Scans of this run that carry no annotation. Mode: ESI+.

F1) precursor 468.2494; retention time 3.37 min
ABUNDANT: [468.247, 344.172]
LESS ABUNDANT: [285.158, 345.177, 271.145, 343.173]
LOW ABUNDANCE: [211.123, 270.142, 466.206, 264.044, 390.078, 462.138, 197.132, 396.730]

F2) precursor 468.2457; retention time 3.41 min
ABUNDANT: [468.249, 344.173]
LESS ABUNDANT: [465.200, 343.161, 345.182]
LOW ABUNDANCE: [285.165, 211.123, 152.994, 271.145, 120.083, 466.197, 270.145, 301.175, 448.194]

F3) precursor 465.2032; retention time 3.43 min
ABUNDANT: [465.198]
LESS ABUNDANT: [344.171, 285.160, 345.179]
LOW ABUNDANCE: [337.879, 271.146, 427.517, 215.066, 180.102, 384.128, 159.010, 270.131, 323.147, 392.715]

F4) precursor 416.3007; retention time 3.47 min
ABUNDANT: [416.298, 294.138]
LESS ABUNDANT: [295.137]
LOW ABUNDANCE: [337.196, 337.989, 293.134, 219.093, 233.029, 414.237, 257.188, 172.093, 356.315, 251.142, 319.198]

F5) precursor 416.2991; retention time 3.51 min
ABUNDANT: [416.302]
LESS ABUNDANT: [85.028]
LOW ABUNDANCE: [294.133, 206.117, 290.099, 321.021, 301.166, 141.100, 163.095, 130.063, 400.131, 213.052, 388.020, 110.104]

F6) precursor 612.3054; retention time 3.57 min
ABUNDANT: [612.302]
LOW ABUNDANCE: [533.162, 393.097, 569.237, 517.118, 531.004, 602.691, 413.506, 468.139, 243.240, 280.954, 404.974, 486.460, 254.148]

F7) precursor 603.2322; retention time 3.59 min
ABUNDANT: [603.237]
LESS ABUNDANT: [298.103, 201.059, 439.185, 422.154, 479.181, 256.062, 323.091]
LOW ABUNDANCE: [324.089, 299.120, 480.197, 119.085, 422.191, 597.647]

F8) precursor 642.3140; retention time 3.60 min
ABUNDANT: [642.319]
LOW ABUNDANCE: [639.298, 288.989, 348.129, 298.124, 640.290, 170.056, 627.308, 341.156, 598.483, 86.095, 257.185, 338.120, 390.976]

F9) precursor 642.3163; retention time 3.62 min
ABUNDANT: [642.314]
LOW ABUNDANCE: [345.138, 639.305, 120.075, 299.134, 595.299, 313.854, 177.104, 199.133, 415.197, 330.130, 587.130, 211.149, 326.051]

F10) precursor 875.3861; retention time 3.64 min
ABUNDANT: [875.383]
LOW ABUNDANCE: [729.106, 182.075, 597.229, 609.239, 445.248, 296.113, 307.020, 658.244, 701.533, 412.199, 712.502, 719.285, 743.818]

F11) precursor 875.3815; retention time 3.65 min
ABUNDANT: [875.394]
LOW ABUNDANCE: [873.394, 459.195, 143.118, 203.071, 567.204, 844.607, 597.197, 257.121, 585.128, 244.102, 325.150, 258.075, 788.189]

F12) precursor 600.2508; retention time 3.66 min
ABUNDANT: [303.170, 180.103]
LESS ABUNDANT: [304.178]
LOW ABUNDANCE: [181.103, 305.170, 124.077, 257.187, 301.156, 598.286, 597.181, 303.126, 138.094, 523.655, 120.079]

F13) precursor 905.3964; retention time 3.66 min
ABUNDANT: [905.400]
LOW ABUNDANCE: [597.226, 611.240, 890.376, 591.269, 579.211, 421.111, 274.148, 380.114, 345.083, 515.226, 793.119, 903.190, 711.285]

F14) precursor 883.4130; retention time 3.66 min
ABUNDANT: [323.092]
LESS ABUNDANT: [883.408, 617.250, 324.098, 439.186, 256.061, 422.162, 291.066, 263.072, 618.247, 201.055, 298.109]
LOW ABUNDANCE: [589.260, 440.196]

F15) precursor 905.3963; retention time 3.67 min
ABUNDANT: [905.399]
LOW ABUNDANCE: [597.230, 611.247, 889.379, 903.373, 612.251, 231.087, 749.307, 475.195, 541.231, 727.364, 790.524, 890.379, 244.094]

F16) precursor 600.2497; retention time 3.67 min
ABUNDANT: [180.103, 303.170]
LESS ABUNDANT: [304.172]
LOW ABUNDANCE: [124.080, 181.107, 305.175, 301.153, 217.100, 283.018, 182.107, 583.230, 179.093, 138.092, 343.173]

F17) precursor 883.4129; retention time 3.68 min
ABUNDANT: [323.093, 883.413]
LESS ABUNDANT: [617.255, 324.098, 439.188, 618.250, 493.199, 422.164, 589.255, 201.057]
LOW ABUNDANCE: [589.288, 137.059, 291.060, 421.179]

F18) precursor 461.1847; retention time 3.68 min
ABUNDANT: [461.184]
LESS ABUNDANT: [415.130]
LOW ABUNDANCE: [142.936, 271.114, 418.080, 86.098, 191.106, 316.321, 459.231, 259.997, 97.028, 343.164, 231.126, 224.060]

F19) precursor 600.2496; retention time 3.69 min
ABUNDANT: [303.170, 180.102]
LESS ABUNDANT: [304.174]
LOW ABUNDANCE: [301.156, 124.078, 181.103, 120.082, 305.175]

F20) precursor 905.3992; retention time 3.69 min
ABUNDANT: [905.397]
LOW ABUNDANCE: [903.373, 763.041, 369.949, 531.174, 271.123, 623.165, 817.433, 844.975, 793.253, 769.341, 770.093, 804.569, 204.085]

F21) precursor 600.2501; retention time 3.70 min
ABUNDANT: [303.171, 180.102]
LOW ABUNDANCE: [304.172, 301.152, 181.104, 597.201, 275.100, 452.250, 124.077, 340.163, 475.167, 305.177, 125.081, 597.356]

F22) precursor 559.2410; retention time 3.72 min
ABUNDANT: [180.102, 303.172]
LESS ABUNDANT: [181.105, 304.168]
LOW ABUNDANCE: [124.076, 138.092, 121.086, 345.133, 286.075, 463.239, 170.882, 553.657, 178.066, 303.111]

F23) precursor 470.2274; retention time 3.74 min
ABUNDANT: [345.146, 468.308]
LESS ABUNDANT: [346.147, 317.148, 347.155, 468.271, 468.245]
LOW ABUNDANCE: [180.098, 360.105, 329.967, 380.122, 156.076, 327.146, 409.109]

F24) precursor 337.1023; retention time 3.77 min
ABUNDANT: [337.104]
LESS ABUNDANT: [324.144]
LOW ABUNDANCE: [324.655, 125.084, 124.075, 302.164, 238.999, 315.364, 335.157, 315.139, 327.099, 95.089, 251.171, 293.099]

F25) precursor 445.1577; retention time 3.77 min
ABUNDANT: [428.132]
LESS ABUNDANT: [429.145, 320.152, 443.248, 267.173, 116.070, 261.139]
LOW ABUNDANCE: [325.148, 259.976, 392.138, 321.077, 208.071, 171.122, 192.013]

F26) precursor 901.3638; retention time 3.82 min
ABUNDANT: [901.367]
LOW ABUNDANCE: [899.360, 897.795, 142.937, 143.102, 248.092, 696.221, 638.812, 449.746, 169.102, 566.161, 457.118, 826.837, 179.069]

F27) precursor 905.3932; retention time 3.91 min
ABUNDANT: [905.399]
LOW ABUNDANCE: [181.054, 546.479, 503.485, 691.653, 613.084, 371.191, 467.106, 575.550, 398.106, 442.233, 598.223, 331.032, 544.373]

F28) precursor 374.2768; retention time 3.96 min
ABUNDANT: [355.263]
LESS ABUNDANT: [356.268]
LOW ABUNDANCE: [213.167, 159.116, 227.178, 107.086, 171.117, 173.131, 181.115, 337.249, 245.152, 133.100, 163.110, 260.174]

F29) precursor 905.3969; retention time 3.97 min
ABUNDANT: [905.401]
LOW ABUNDANCE: [613.258, 901.395, 903.376, 637.206, 451.026, 759.649, 298.164, 390.129, 180.105, 206.076, 207.140, 574.839, 746.125]

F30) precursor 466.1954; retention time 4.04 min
ABUNDANT: [466.200]
LESS ABUNDANT: [156.079]
LOW ABUNDANCE: [109.101, 346.141, 145.098, 397.309, 464.212, 252.025, 434.185, 292.175, 430.493, 463.213, 212.091, 231.071]

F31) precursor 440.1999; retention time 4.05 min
ABUNDANT: [177.053]
LESS ABUNDANT: [325.110, 137.064, 145.027, 352.090, 85.030, 267.175]
LOW ABUNDANCE: [351.081, 193.173, 216.166, 167.097, 291.205, 354.943, 326.036]

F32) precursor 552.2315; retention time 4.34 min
ABUNDANT: [529.215]
LESS ABUNDANT: [413.239, 530.221, 493.193, 395.227, 511.213, 414.237, 431.241]
LOW ABUNDANCE: [512.206, 552.231, 531.206, 269.109, 549.313, 433.255]

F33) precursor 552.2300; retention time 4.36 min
ABUNDANT: [529.217]
LESS ABUNDANT: [413.236, 511.205, 431.246, 493.195, 530.215, 395.225, 414.242, 512.203]
LOW ABUNDANCE: [396.223, 494.191, 432.249, 531.214, 161.137]

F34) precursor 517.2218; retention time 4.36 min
ABUNDANT: [142.939]
LESS ABUNDANT: [517.226]
LOW ABUNDANCE: [144.935, 160.937, 189.164, 258.166, 437.266, 479.308, 159.117, 266.178, 175.114, 294.231, 400.321, 463.241]

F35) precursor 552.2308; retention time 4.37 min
ABUNDANT: [529.214, 413.237]
LESS ABUNDANT: [511.206, 530.217, 431.247, 395.226, 493.193]
LOW ABUNDANCE: [414.237, 449.263, 512.209, 432.249, 396.228, 531.222, 494.193]

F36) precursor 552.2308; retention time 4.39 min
ABUNDANT: [529.214]
LESS ABUNDANT: [413.236, 511.203, 530.217, 493.189, 395.226, 431.247]
LOW ABUNDANCE: [512.206, 494.198, 414.237, 396.229, 531.214, 432.247, 547.221]

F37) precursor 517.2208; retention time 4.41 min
ABUNDANT: [142.938]
LESS ABUNDANT: [517.214]
LOW ABUNDANCE: [342.157, 358.291, 160.942, 215.185, 497.300, 514.392, 85.031, 107.087, 254.052, 162.113, 357.277, 178.961]

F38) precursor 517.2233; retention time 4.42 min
ABUNDANT: [142.940, 517.222]
LOW ABUNDANCE: [160.949, 357.277, 497.197, 83.087, 515.324, 501.021, 236.107, 143.942, 197.130, 329.132, 374.066, 129.071]

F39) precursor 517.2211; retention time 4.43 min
ABUNDANT: [142.938]
LESS ABUNDANT: [517.222]
LOW ABUNDANCE: [358.280, 160.953, 514.312, 446.767, 163.113, 199.119, 339.268, 475.345, 162.949, 175.147, 215.186, 227.175]

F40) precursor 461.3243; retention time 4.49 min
ABUNDANT: [461.327]
LOW ABUNDANCE: [358.288, 162.113, 390.028, 354.081, 364.886, 109.068, 130.047, 81.072, 115.919, 143.000, 153.038, 308.134, 459.364]

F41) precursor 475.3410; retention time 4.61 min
ABUNDANT: [475.335]
LESS ABUNDANT: [147.119, 357.278]
LOW ABUNDANCE: [472.851, 86.098, 117.075, 199.149, 460.048, 344.104, 463.293, 202.021, 244.216, 119.062, 220.169]

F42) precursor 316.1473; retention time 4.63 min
ABUNDANT: [149.060]
LESS ABUNDANT: [180.103]
LOW ABUNDANCE: [263.219, 105.034, 149.024, 132.010, 240.131, 95.089, 304.114, 287.135, 206.059, 77.038, 124.076, 175.116]

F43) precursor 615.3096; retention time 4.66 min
ABUNDANT: [615.313, 313.153, 511.200]
LESS ABUNDANT: [413.232, 493.196, 325.149, 529.217, 180.106, 395.227, 213.973, 202.084, 431.245, 172.942, 314.154]

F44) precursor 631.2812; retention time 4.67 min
ABUNDANT: [631.285, 365.139]
LESS ABUNDANT: [347.126, 180.099, 452.181, 366.146, 508.208]
LOW ABUNDANCE: [400.127, 222.045, 204.036, 347.158, 329.114, 240.056, 303.148]

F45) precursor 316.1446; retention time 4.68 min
ABUNDANT: [180.102]
LESS ABUNDANT: [240.052, 303.169, 149.060, 124.076, 258.064, 222.045]
LOW ABUNDANCE: [181.105, 121.089, 120.083, 204.034, 166.089, 196.063, 241.062]

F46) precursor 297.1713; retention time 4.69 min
ABUNDANT: [166.086, 180.102, 154.077]
LESS ABUNDANT: [126.093, 235.129, 131.074, 125.083]
LOW ABUNDANCE: [124.075, 167.091, 271.141, 164.073, 172.088, 285.161, 136.075]

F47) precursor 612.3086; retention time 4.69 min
ABUNDANT: [313.152]
LESS ABUNDANT: [202.084, 325.153, 303.171, 180.101]
LOW ABUNDANCE: [314.157, 490.232, 146.058, 347.127, 190.084, 365.142, 593.334, 304.172, 367.162]

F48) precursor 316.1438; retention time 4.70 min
ABUNDANT: [180.102]
LESS ABUNDANT: [303.168, 149.060, 240.056, 222.045]
LOW ABUNDANCE: [258.065, 181.103, 166.085, 124.077, 316.148, 304.169, 204.031, 242.070, 241.059]

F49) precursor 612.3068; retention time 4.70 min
ABUNDANT: [313.152, 202.084, 325.151]
LESS ABUNDANT: [303.170, 180.103]
LOW ABUNDANCE: [314.154, 490.231, 365.140, 304.173, 190.084, 347.125, 146.058, 326.157, 124.077]

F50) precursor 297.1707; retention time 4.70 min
ABUNDANT: [166.085, 154.076, 180.102]
LESS ABUNDANT: [235.128, 126.091, 131.073, 164.072, 124.076, 291.170]
LOW ABUNDANCE: [167.090, 140.080, 125.084, 172.086, 271.145]

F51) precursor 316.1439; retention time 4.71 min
ABUNDANT: [180.102, 303.170]
LESS ABUNDANT: [240.053, 149.059, 258.065, 222.042, 124.077, 242.068, 316.141, 120.080, 150.062]
LOW ABUNDANCE: [181.101, 134.094, 166.087]

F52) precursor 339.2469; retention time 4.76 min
ABUNDANT: [337.106]
LOW ABUNDANCE: [339.251, 180.100, 181.106, 181.071, 303.174, 161.138, 267.082, 161.031, 272.032, 103.933, 136.087, 195.104, 205.101]

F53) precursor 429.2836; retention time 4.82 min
ABUNDANT: [429.283]
LOW ABUNDANCE: [387.238, 413.299, 253.195, 311.093, 135.080, 410.241, 373.955, 257.317, 229.124, 310.176, 370.176, 188.004, 204.936]

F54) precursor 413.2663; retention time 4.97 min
ABUNDANT: [413.265]
LOW ABUNDANCE: [357.288, 393.243, 211.073, 152.148, 267.083, 392.426, 107.086, 155.089, 246.213, 368.204, 348.111, 349.002, 411.293]

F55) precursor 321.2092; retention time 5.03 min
ABUNDANT: [165.092]
LOW ABUNDANCE: [86.096, 129.103, 109.104, 134.111, 179.020, 233.084, 165.060, 319.222, 316.683, 119.079, 238.158, 239.055, 107.088]

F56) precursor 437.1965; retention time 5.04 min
ABUNDANT: [437.196]
LOW ABUNDANCE: [321.155, 266.946, 253.198, 435.281, 367.284, 199.097, 110.023, 315.092, 321.949, 428.162, 201.163, 262.044, 287.115]

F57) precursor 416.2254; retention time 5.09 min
ABUNDANT: [119.088]
LOW ABUNDANCE: [120.088, 285.158, 324.902, 338.187, 381.306, 99.989, 88.038, 267.048, 352.237, 390.462, 385.328, 388.847, 397.022]

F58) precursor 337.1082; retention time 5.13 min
ABUNDANT: [337.104]
LOW ABUNDANCE: [301.053, 109.066, 180.098, 171.002, 154.978, 203.101, 232.927, 293.094, 294.997, 271.090, 207.103, 126.023, 243.110]

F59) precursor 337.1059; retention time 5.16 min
ABUNDANT: [337.105]
LOW ABUNDANCE: [132.012, 125.082, 251.133, 240.064, 254.065, 284.045, 335.182, 291.172, 194.937, 180.100, 214.919, 287.048, 303.090]

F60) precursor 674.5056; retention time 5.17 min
ABUNDANT: [674.499, 657.486]
LESS ABUNDANT: [175.133, 118.090, 117.092, 659.502, 462.653, 284.136, 471.667, 519.822, 234.147, 358.289, 383.970, 640.122]

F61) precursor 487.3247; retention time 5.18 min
ABUNDANT: [487.325, 162.112]
LESS ABUNDANT: [485.275, 426.192]
LOW ABUNDANCE: [301.064, 277.218, 186.079, 116.998, 466.214, 162.069, 290.150, 407.135, 436.077, 296.984]

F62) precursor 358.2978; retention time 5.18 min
ABUNDANT: [358.292]
LESS ABUNDANT: [149.134, 161.134, 243.212, 135.117, 164.151, 85.027, 313.205, 352.982, 275.210, 339.242, 107.087, 176.089, 177.137]

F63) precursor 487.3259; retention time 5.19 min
ABUNDANT: [487.324, 162.113]
LOW ABUNDANCE: [411.198, 426.183, 314.077, 163.113, 430.059, 484.308, 485.251, 421.711, 194.062, 285.049, 454.486, 309.823]

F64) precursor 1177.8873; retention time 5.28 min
ABUNDANT: [357.280]
LESS ABUNDANT: [785.597, 786.598, 358.283]
LOW ABUNDANCE: [375.290, 339.270, 787.602, 359.287, 376.293, 195.142, 321.259]

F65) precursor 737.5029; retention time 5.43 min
ABUNDANT: [737.503]
LOW ABUNDANCE: [472.136, 676.836, 718.694, 451.364, 99.077, 249.061, 277.211, 584.277, 594.276, 717.176, 199.176, 671.039, 615.646]

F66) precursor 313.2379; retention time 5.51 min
ABUNDANT: [313.234, 149.060]
LOW ABUNDANCE: [109.105, 142.073, 280.154, 248.145, 279.224, 139.110, 219.051, 298.068, 222.081, 79.021, 208.946, 245.010]

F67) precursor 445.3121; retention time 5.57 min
ABUNDANT: [445.313]
LESS ABUNDANT: [428.135, 443.345]
LOW ABUNDANCE: [240.092, 419.176, 302.165, 375.821, 436.761, 245.978, 339.391, 300.737, 426.315, 133.062, 275.130]

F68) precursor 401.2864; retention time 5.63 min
ABUNDANT: [401.290]
LESS ABUNDANT: [399.290]
LOW ABUNDANCE: [129.069, 301.906, 335.697, 183.032, 236.933, 361.198, 241.043, 180.991, 383.230, 399.247, 86.032, 95.086]

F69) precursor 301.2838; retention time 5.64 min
ABUNDANT: [282.280]
LESS ABUNDANT: [284.293]
LOW ABUNDANCE: [283.282, 252.270, 264.267, 254.287, 81.069, 266.286, 253.270, 121.101, 111.119, 93.073]

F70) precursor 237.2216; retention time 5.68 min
ABUNDANT: [237.220, 219.211]
LESS ABUNDANT: [81.070, 97.102]
LOW ABUNDANCE: [220.215, 123.116, 121.101, 83.085, 137.128, 111.115, 95.086, 163.149, 149.133, 231.088]

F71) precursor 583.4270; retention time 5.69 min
ABUNDANT: [583.422, 329.202, 311.188]
LESS ABUNDANT: [347.210, 208.058, 330.201, 312.199]
LOW ABUNDANCE: [293.181, 348.214, 162.053, 294.185, 146.059, 333.197, 190.050]

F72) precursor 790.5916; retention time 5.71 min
ABUNDANT: [790.583, 184.074]
LESS ABUNDANT: [223.015, 499.252, 117.090, 168.036, 726.808, 142.934, 705.112, 335.977, 346.119, 467.195, 323.019, 345.894]

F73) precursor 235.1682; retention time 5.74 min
ABUNDANT: [235.168]
LOW ABUNDANCE: [179.104, 188.162, 211.132, 213.997, 120.049, 189.070, 137.132, 190.962, 224.084, 231.081, 210.957]

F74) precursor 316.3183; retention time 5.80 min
ABUNDANT: [149.059]
LESS ABUNDANT: [316.319]
LOW ABUNDANCE: [282.157, 158.926, 118.001, 186.884, 270.116, 167.094, 222.096, 277.136, 81.069, 292.951, 299.305, 177.084]

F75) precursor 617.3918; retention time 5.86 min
ABUNDANT: [617.385]
LESS ABUNDANT: [540.006, 245.939]
LOW ABUNDANCE: [413.982, 477.987, 277.087, 289.946, 393.969, 287.947, 331.955, 269.935, 558.022, 475.997, 212.916]

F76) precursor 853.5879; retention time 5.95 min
ABUNDANT: [853.588]
LOW ABUNDANCE: [849.649, 515.911, 117.095, 490.102, 528.186, 729.507, 850.528, 86.099, 355.217, 232.881, 654.913, 224.932, 584.254]

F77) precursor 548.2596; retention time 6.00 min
ABUNDANT: [249.069, 300.197, 120.080, 272.202, 153.128]
LESS ABUNDANT: [232.042, 301.201, 273.206, 154.133]
LOW ABUNDANCE: [302.198, 135.118, 250.068, 186.041, 251.070]

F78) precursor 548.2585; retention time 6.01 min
ABUNDANT: [249.070, 272.202, 153.129, 300.197]
LESS ABUNDANT: [120.080, 232.042, 301.202, 154.132]
LOW ABUNDANCE: [250.071, 273.202, 302.201, 159.123, 306.231, 103.058]

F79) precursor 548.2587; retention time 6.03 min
ABUNDANT: [249.070, 300.197, 272.201, 120.080]
LESS ABUNDANT: [153.128, 232.045, 301.195, 273.201]
LOW ABUNDANCE: [121.086, 189.170, 116.071, 482.737, 548.255, 251.063]

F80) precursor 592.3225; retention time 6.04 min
ABUNDANT: [301.154]
LESS ABUNDANT: [180.101, 303.169, 343.166, 299.141, 302.162]
LOW ABUNDANCE: [466.236, 304.172, 592.327, 273.162, 242.140, 464.231, 344.172, 179.092]

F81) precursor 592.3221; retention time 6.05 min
ABUNDANT: [301.155]
LESS ABUNDANT: [180.102, 343.166, 303.167, 299.142]
LOW ABUNDANCE: [466.236, 344.167, 302.162, 467.243, 124.073, 257.163, 273.161, 274.155, 178.085]

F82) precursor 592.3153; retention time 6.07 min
ABUNDANT: [301.155]
LESS ABUNDANT: [303.170, 343.166, 180.104, 299.139, 302.155]
LOW ABUNDANCE: [466.232, 300.145, 304.175, 344.174, 592.320, 124.075, 273.160, 242.140]

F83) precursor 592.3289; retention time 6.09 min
ABUNDANT: [301.153]
LESS ABUNDANT: [343.165, 303.171, 180.101, 302.162, 299.141]
LOW ABUNDANCE: [592.326, 304.180, 344.174, 466.232, 273.159, 124.078, 393.207, 181.107]

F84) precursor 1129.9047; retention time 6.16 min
ABUNDANT: [359.295]
LESS ABUNDANT: [360.298, 753.604]
LOW ABUNDANCE: [754.610, 341.285, 163.147, 177.163, 249.186, 263.200, 195.139, 755.617, 323.274, 342.285, 149.133]

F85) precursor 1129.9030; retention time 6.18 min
ABUNDANT: [359.299]
LESS ABUNDANT: [753.605, 754.606, 360.299]
LOW ABUNDANCE: [341.281, 181.125, 735.591, 177.166, 245.232, 149.131, 958.452, 263.198, 285.217, 277.213]

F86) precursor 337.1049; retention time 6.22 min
ABUNDANT: [337.104]
LOW ABUNDANCE: [149.020, 335.216, 324.146, 300.092, 217.087, 316.146, 235.071, 320.161, 215.080, 306.669, 319.321, 278.055, 316.179]

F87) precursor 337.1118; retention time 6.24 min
ABUNDANT: [278.058, 296.953, 226.120, 319.312, 288.153, 335.298, 105.071, 136.917, 123.116, 222.050, 251.903, 275.159, 232.066, 243.089]

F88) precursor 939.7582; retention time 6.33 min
ABUNDANT: [639.490]
LESS ABUNDANT: [357.232, 640.492, 339.222, 375.243, 345.239]
LOW ABUNDANCE: [340.225, 321.211, 641.497, 358.235, 376.244, 645.506]

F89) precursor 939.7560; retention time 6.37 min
ABUNDANT: [639.489]
LESS ABUNDANT: [357.232, 339.222, 640.493, 375.243, 345.238]
LOW ABUNDANCE: [358.235, 641.495, 321.210, 340.225, 376.246, 645.503]

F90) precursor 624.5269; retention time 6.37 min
ABUNDANT: [323.256]
LESS ABUNDANT: [622.031, 324.259]
LOW ABUNDANCE: [325.262, 540.005]

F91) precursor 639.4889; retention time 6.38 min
ABUNDANT: [357.233, 639.488, 339.220, 375.243]
LESS ABUNDANT: [340.226, 321.213, 358.233]
LOW ABUNDANCE: [337.102, 357.181, 376.240, 341.212, 345.233, 114.872, 359.217]

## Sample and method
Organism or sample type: Homo sapiens
Acquired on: impact
Study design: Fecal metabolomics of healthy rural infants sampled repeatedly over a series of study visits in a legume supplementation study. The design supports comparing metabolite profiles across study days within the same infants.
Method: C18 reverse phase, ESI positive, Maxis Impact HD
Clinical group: healthy
Time: day 2
Extract: ethanol-water (9:1)
Material: feces
Study: Malawi Legume Study
Repository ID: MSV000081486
